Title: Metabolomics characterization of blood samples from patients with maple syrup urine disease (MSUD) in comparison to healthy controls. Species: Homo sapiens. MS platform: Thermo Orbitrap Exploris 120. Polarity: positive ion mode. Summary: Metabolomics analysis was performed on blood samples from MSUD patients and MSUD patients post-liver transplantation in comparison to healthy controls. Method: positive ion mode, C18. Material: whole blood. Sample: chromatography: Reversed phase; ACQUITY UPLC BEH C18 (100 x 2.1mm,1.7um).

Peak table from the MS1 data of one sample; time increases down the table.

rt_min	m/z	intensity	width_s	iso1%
6.33	478.289	4.8e6	3	-
6.33	543.324	2.4e6	4	-
6.33	458.346	2.3e6	2	-
6.33	336.229	1.9e6	5	-
6.33	279.093	1.2e6	4	-
6.33	357.146	1.1e6	4	-
6.33	688.518	9.4e5	2	-
6.34	463.302	4.3e6	3	-
6.34	84.067	3.6e6	10	-
6.34	644.494	1.2e6	3	-
6.34	215.125	9.3e5	12	-
6.35	531.273	4.1e6	3	55
6.35	419.274	2.7e6	2	-
6.35	754.536	2.7e6	12	-
6.35	368.219	2.4e6	4	-
6.35	755.540	2.1e6	6	-
6.35	600.467	2.1e6	3	-
6.35	363.225	1.7e6	18	-
6.35	186.149	9.4e5	8	-
6.35	338.277	9.2e5	3	-
6.36	542.320	7.5e6	4	-
6.36	235.205	4.8e6	3	-
6.36	352.245	3.3e6	4	-
6.36	558.294	2.4e6	4	-
6.36	170.117	2.3e6	4	-
6.36	217.195	2.3e6	3	-
6.36	449.287	2.2e6	3	-
6.36	548.298	1.9e6	3	-
6.36	363.288	1.9e6	5	-
6.36	194.115	1.9e6	3	-
6.36	410.025	1.5e6	2	-
6.36	153.091	1.3e6	3	-
6.36	417.245	1.3e6	3	-
6.36	810.596	1.2e6	11	-
6.36	184.985	7.8e5	3	-
6.37	172.133	1.2e7	4	13
6.37	456.440	5.3e6	4	36
6.37	504.307	3.4e6	4	29
6.37	188.128	2.6e6	3	-
6.37	563.549	2.6e6	8	40
6.37	328.320	2.5e6	3	-
6.37	556.440	2.2e6	3	-
6.37	82.945	1.7e6	20	-
6.37	331.145	1.3e6	11	-
6.37	272.258	1.3e6	10	-
6.37	217.104	1.2e6	13	-
6.37	144.174	1.2e6	5	-
6.37	70.569	8.3e5	4	-
6.37	245.135	1.1e7	19	-
6.37	421.266	2.6e6	19	-
6.37	558.436	2.3e6	4	-
6.37	482.323	1.9e6	3	-
6.37	282.192	1.6e6	8	-
6.37	456.403	1.6e6	4	-
6.37	514.482	1.3e6	8	-
6.37	155.106	1.2e6	4	-
6.37	416.310	9.3e5	5	-
6.38	337.234	1.0e7	3	16
6.38	243.210	4.6e6	4	-
6.38	512.414	2.9e6	2	-
6.38	340.283	2.7e6	2	-
6.38	285.297	2.2e6	7	-
6.38	107.967	1.9e6	23	-
6.38	353.208	1.3e6	2	-
6.39	173.078	3.3e6	21	-
6.39	468.388	2.3e6	3	-
6.39	319.151	1.7e6	22	-
6.39	472.435	1.4e6	7	-
6.39	94.065	1.3e6	8	-
6.39	362.265	1.2e6	2	-
6.39	113.107	1.1e6	6	-
6.39	173.132	1.0e6	3	-
6.40	240.232	1.0e7	4	18
6.40	546.354	3.5e6	4	42
6.40	508.339	3.5e6	3	-
6.40	245.174	3.1e6	13	-
6.40	371.162	3.1e6	7	-
6.40	530.321	1.8e6	3	-
6.40	324.289	1.7e6	4	-
6.40	703.573	1.5e6	16	-
6.40	463.338	1.2e6	5	-
6.40	442.321	8.5e5	6	-
6.40	282.260	2.5e6	5	-
6.40	266.247	1.9e6	5	-
6.40	340.240	1.8e6	5	-
6.40	465.308	1.8e6	2	-
6.40	424.281	1.8e6	3	-
6.40	387.136	1.7e6	4	-
6.40	83.049	1.7e6	6	-
6.40	246.139	1.6e6	16	-
6.40	570.456	1.4e6	2	-
6.40	391.283	1.4e6	9	-
6.40	282.368	1.3e6	12	-
6.40	789.611	1.3e6	4	-
6.40	239.161	1.3e6	3	-
6.40	528.461	9.4e5	5	-
6.41	311.313	3.8e6	21	-
6.41	429.318	3.6e6	3	-
6.41	203.127	2.8e6	11	-
6.41	336.325	2.1e6	3	-
6.41	273.167	1.8e6	15	-
6.41	499.359	1.5e6	8	-
6.41	157.122	1.4e6	4	-
6.41	103.125	1.2e6	17	-
6.41	105.043	1.2e6	7	-
6.41	98.919	1.2e6	13	-
6.42	237.221	1.3e7	3	16
6.42	339.289	9.8e6	7	24
6.42	454.291	6.1e6	3	24
6.42	385.292	4.6e6	3	-
6.42	507.487	2.9e6	2	-
6.42	476.273	2.2e6	2	-
6.42	528.497	2.0e6	6	-
6.42	436.238	1.5e6	9	-
6.42	393.208	1.2e6	7	-
6.42	282.361	8.4e5	3	-
6.43	502.290	9.6e6	5	-
6.43	219.210	8.4e6	5	-
6.43	407.276	4.7e6	3	-
6.43	484.471	3.7e6	6	-
6.43	84.084	3.4e6	6	-
6.43	524.297	3.1e6	4	-
6.43	429.384	2.5e6	8	-
6.43	557.503	2.5e6	4	-
6.43	131.162	2.2e6	25	-
6.43	518.263	1.9e6	3	-
6.43	298.222	1.7e6	22	-
6.43	313.273	1.3e6	3	-
6.44	533.503	1.2e7	3	48
6.44	393.296	1.9e6	7	-
6.44	112.896	1.7e6	18	-
6.44	167.154	1.2e6	19	-
6.44	79.055	4.2e6	5	-
6.44	221.190	3.6e6	4	-
6.44	780.552	3.4e6	10	48
6.45	123.117	1.1e7	4	-
6.45	182.154	8.0e6	4	-
6.45	179.143	7.0e6	4	-
6.45	181.158	7.0e6	4	-
6.45	479.333	6.8e6	7	-
6.45	207.174	6.7e6	4	-
6.45	193.158	6.6e6	4	-
6.45	165.164	6.2e6	4	-
6.45	153.127	4.9e6	4	-
6.45	788.608	4.5e6	13	-
6.45	154.122	3.8e6	4	-
6.45	140.107	3.2e6	4	-
6.45	200.164	2.6e6	4	-
6.45	131.085	2.1e6	8	-
6.45	89.060	1.1e6	4	-
6.46	133.101	1.2e7	4	-
6.46	196.169	1.2e7	4	16
6.46	163.148	1.2e7	4	16
6.46	175.148	1.2e7	4	14
6.46	161.132	1.1e7	4	-
6.46	147.117	9.9e6	4	-
6.46	238.216	9.1e6	4	-
6.46	179.179	8.5e6	3	-
6.46	70.065	6.6e6	4	-
6.46	137.132	6.6e6	5	-
6.46	93.070	6.4e6	12	-
6.46	168.138	6.1e6	4	-
6.46	100.076	5.9e6	4	-
6.46	165.127	5.6e6	4	-
6.46	111.081	5.1e6	3	-
6.46	184.073	5.0e6	8	-
6.46	151.148	4.6e6	4	-
6.46	203.179	4.5e6	3	-
6.46	137.096	4.4e6	2	-
6.46	70.066	4.0e6	4	-
6.46	262.252	4.0e6	5	-
6.46	96.089	3.5e6	5	-
6.46	86.060	3.3e6	11	-
6.46	221.226	2.3e6	4	-
6.46	106.065	2.1e6	4	-
6.46	196.206	2.0e6	3	-
6.46	98.984	1.9e6	14	-
6.46	123.080	1.9e6	6	-
6.46	380.187	1.6e6	5	-
6.46	145.101	1.5e6	8	-
6.47	121.101	1.2e7	16	-
6.47	189.163	1.1e7	4	-
6.47	107.086	9.0e6	4	-
6.47	283.273	4.5e6	3	-
6.47	151.112	4.3e6	4	-
6.47	439.341	3.7e6	3	-
6.47	281.180	3.6e6	4	-
6.47	370.159	3.2e6	3	-
6.47	115.095	2.4e6	5	-
6.47	106.073	2.4e6	3	-
6.47	83.050	2.2e6	7	-
6.47	316.230	2.0e6	2	-
6.47	472.363	1.9e6	4	-
6.47	264.248	1.9e6	3	-
6.47	182.190	1.9e6	4	-
6.47	117.070	1.7e6	5	-
6.47	339.237	9.4e6	30	-
6.47	302.245	8.3e6	4	-
6.47	477.318	3.4e6	10	-
6.47	338.341	2.9e6	3	-
